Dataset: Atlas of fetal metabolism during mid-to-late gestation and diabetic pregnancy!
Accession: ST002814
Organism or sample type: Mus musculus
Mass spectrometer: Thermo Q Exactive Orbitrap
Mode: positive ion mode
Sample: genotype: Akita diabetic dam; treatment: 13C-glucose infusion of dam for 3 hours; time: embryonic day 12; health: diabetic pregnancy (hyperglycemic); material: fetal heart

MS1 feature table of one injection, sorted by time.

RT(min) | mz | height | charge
10.46 | 104.0596 | 7.8e3 | -
10.46 | 104.0431 | 7.6e3 | -
10.46 | 230.1753 | 7.3e3 | -
10.46 | 236.1131 | 7.2e3 | -
10.46 | 202.1076 | 7.1e3 | -
10.46 | 213.1231 | 7.1e3 | -
10.46 | 151.0868 | 6.5e3 | -
10.52 | 733.1091 | 1.5e5 | 1
10.52 | 263.0876 | 1.1e5 | -
10.52 | 212.0641 | 7.3e4 | 1
10.52 | 212.0526 | 3.6e4 | -
10.52 | 556.1387 | 3.3e4 | -
10.52 | 775.2132 | 3.3e4 | 1
10.52 | 755.0944 | 2.6e4 | -
10.52 | 246.1338 | 1.6e4 | -
10.52 | 217.0072 | 1.4e4 | -
10.52 | 201.1127 | 9.5e3 | -
10.52 | 117.0663 | 9.2e3 | -
10.52 | 217.1799 | 9.2e3 | -
10.52 | 250.1804 | 8.4e3 | -
10.52 | 415.2115 | 8.3e3 | -
10.52 | 142.1229 | 8.2e3 | -
10.52 | 288.2534 | 7.7e3 | -
10.52 | 157.1702 | 7.3e3 | -
10.52 | 242.1583 | 6.9e3 | -
10.52 | 226.1803 | 6.8e3 | -
10.52 | 226.1079 | 5.8e3 | -
10.58 | 248.0768 | 7.0e4 | -
10.58 | 831.0771 | 5.4e4 | -
10.58 | 388.1100 | 5.0e4 | -
10.58 | 249.0720 | 3.1e4 | -
10.58 | 616.1775 | 3.0e4 | -
10.58 | 186.1127 | 9.2e3 | -
10.58 | 189.1234 | 8.9e3 | -
10.58 | 173.0812 | 7.8e3 | -
10.58 | 188.0922 | 6.1e3 | -
10.63 | 133.0281 | 6.9e4 | -
10.63 | 248.0221 | 6.5e4 | -
10.63 | 212.1064 | 5.7e4 | -
10.63 | 240.9061 | 2.8e4 | -
